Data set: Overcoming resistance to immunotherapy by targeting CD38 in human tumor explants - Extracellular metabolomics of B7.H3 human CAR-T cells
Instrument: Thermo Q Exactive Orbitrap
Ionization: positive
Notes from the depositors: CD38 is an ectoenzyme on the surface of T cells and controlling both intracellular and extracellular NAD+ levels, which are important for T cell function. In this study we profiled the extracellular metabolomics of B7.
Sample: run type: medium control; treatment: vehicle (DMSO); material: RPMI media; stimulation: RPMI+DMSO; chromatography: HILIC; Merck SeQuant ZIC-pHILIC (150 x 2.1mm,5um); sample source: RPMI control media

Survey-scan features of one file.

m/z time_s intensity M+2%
287.124 196 3.5e5 -
126.066 197 2.0e6 -
340.114 197 5.7e5 -
450.170 197 4.5e5 -
267.098 197 3.7e5 -
172.061 198 1.1e6 -
270.155 198 7.7e5 -
211.072 198 6.1e5 -
198.076 198 5.2e5 -
253.128 199 1.4e6 -
140.071 199 6.1e5 -
280.129 199 5.4e5 -
197.104 200 2.1e6 -
290.102 200 1.3e6 -
244.155 200 7.7e5 -
196.108 200 4.6e5 -
164.067 200 4.5e5 -
254.114 200 3.9e5 -
88.076 202 1.7e6 -
137.082 202 1.1e6 -
246.134 202 9.7e5 -
165.066 202 6.7e5 -
212.056 202 3.9e5 -
301.103 203 6.4e5 -
184.097 203 4.6e5 -
255.098 203 3.9e5 -
187.108 204 1.9e6 -
128.954 204 8.2e5 -
327.098 204 5.7e5 -
152.048 204 5.1e5 -
217.071 204 5.0e5 -
224.103 204 4.7e5 -
185.056 204 4.6e5 -
160.133 204 4.3e5 -
288.119 204 3.8e5 -
170.045 206 5.2e5 -
277.016 206 4.6e5 -
255.034 206 3.4e5 -
326.126 207 2.1e6 -
272.061 207 1.4e6 -
221.104 207 8.4e5 -
216.069 207 7.5e5 -
185.084 207 7.0e5 -
430.100 207 5.6e5 -
325.130 207 4.8e5 -
254.064 207 3.9e5 -
343.131 209 2.1e6 -
232.082 209 1.9e6 -
120.056 209 7.3e5 -
342.135 209 6.4e5 -
154.087 209 4.1e5 -
85.076 210 1.8e6 -
268.118 211 1.4e6 -
153.066 211 1.3e6 -
121.076 211 8.9e5 -
154.061 211 8.7e5 -
274.092 211 7.7e5 -
233.092 211 7.2e5 -
269.113 212 7.8e5 -
186.090 212 7.5e5 -
120.068 212 6.8e5 -
286.104 212 4.8e5 -
350.135 212 3.6e5 -
222.097 213 2.9e6 -
109.076 213 2.7e6 -
242.114 214 3.2e6 -
289.103 214 2.0e6 -
201.087 214 1.6e6 -
144.066 214 7.5e5 -
150.066 214 5.1e5 -
185.099 214 4.3e5 -
260.113 214 3.7e5 -
377.146 216 2.9e6 -
184.061 216 2.6e6 -
188.092 216 8.0e5 -
137.046 216 6.7e5 -
142.087 216 6.2e5 -
200.103 216 5.5e5 -
184.134 216 5.2e5 -
120.045 216 5.0e5 -
155.045 216 4.9e5 -
328.120 216 4.5e5 -
113.066 216 4.5e5 -
399.128 216 3.6e5 -
187.060 217 2.5e6 -
245.066 217 1.6e6 -
169.050 217 9.4e5 -
142.050 217 7.2e5 -
114.068 217 6.6e5 -
155.093 217 4.8e5 -
102.066 217 4.8e5 -
229.119 217 4.7e5 -
194.104 217 4.7e5 -
129.102 217 3.5e5 -
206.093 217 3.5e5 -
170.073 218 2.9e6 -
182.045 218 1.0e6 -
171.077 220 2.6e6 -
136.087 220 2.0e6 -
170.021 220 8.9e5 -
362.152 220 8.7e5 -
138.019 220 5.5e5 -
73.040 220 4.7e5 -
384.129 221 3.2e6 -
150.113 221 1.2e6 -
273.059 221 1.1e6 -
193.098 221 5.3e5 -
177.066 221 4.4e5 -
145.072 223 2.6e6 -
346.145 223 2.4e6 -
86.060 223 1.6e6 -
116.046 223 8.9e5 -
118.065 223 7.6e5 -
214.088 223 6.8e5 -
216.106 223 6.8e5 -
121.040 223 5.1e5 -
197.081 223 5.0e5 -
248.059 223 3.5e5 -
195.077 224 2.2e6 -
118.123 224 1.2e6 -
195.082 224 1.0e6 -
283.104 224 8.6e5 -
150.055 224 7.3e5 -
235.069 224 5.9e5 -
376.143 224 3.7e5 -
215.054 224 3.6e5 -
170.057 225 5.7e5 -
151.062 226 3.2e6 -
99.055 226 1.9e6 -
307.097 226 1.3e6 -
152.077 226 6.4e5 -
247.144 226 5.0e5 -
131.034 227 2.2e6 -
106.065 227 4.7e5 -
286.071 228 7.6e5 -
115.039 228 3.5e5 -
98.071 229 3.0e6 -
212.103 229 2.9e6 -
170.092 229 2.4e6 -
122.071 229 1.9e6 -
151.098 229 1.9e6 -
110.071 229 1.9e6 -
101.071 229 1.9e6 -
154.098 229 1.7e6 -
97.076 229 1.6e6 -
179.093 229 1.5e6 -
156.077 229 1.4e6 -
209.102 229 1.4e6 -
152.082 229 1.3e6 -
181.109 229 1.2e6 -
149.083 229 1.2e6 -
220.120 229 1.1e6 -
125.082 229 1.1e6 -
117.066 229 9.5e5 -
139.098 229 9.4e5 -
162.055 229 9.0e5 -
145.097 229 9.0e5 -
150.103 229 8.9e5 -
177.114 229 8.2e5 -
191.093 229 8.2e5 -
176.093 229 7.9e5 -
206.104 229 7.8e5 -
138.103 229 7.6e5 -
232.119 229 7.3e5 -
197.104 229 6.9e5 -
111.092 229 6.6e5 -
178.109 229 6.5e5 -
141.077 229 6.5e5 -
216.124 229 6.4e5 -
208.120 229 5.8e5 -
195.124 229 5.4e5 -
142.098 229 5.4e5 -
217.120 229 4.8e5 -
130.098 229 4.7e5 -
134.071 229 4.6e5 -
153.077 229 4.6e5 -
211.119 229 4.6e5 -
230.103 229 4.1e5 -
75.055 231 6.1e5 -
216.087 232 1.7e6 -
249.124 232 1.4e6 -
434.137 232 6.4e5 -
285.087 232 3.4e5 -
127.050 233 2.8e6 -
168.066 233 1.9e6 -
244.129 233 1.7e6 -
150.113 233 1.6e6 -
124.040 233 1.3e6 -
230.139 233 4.5e5 -
224.038 233 3.6e5 -
231.098 234 2.1e6 -
196.065 234 9.3e5 -
343.064 234 8.8e5 -
174.076 234 8.4e5 -
144.102 234 8.2e5 -
188.128 234 6.5e5 -
272.077 234 5.7e5 -
186.076 235 3.1e6 -
116.071 235 1.3e6 -
273.108 235 3.9e5 -
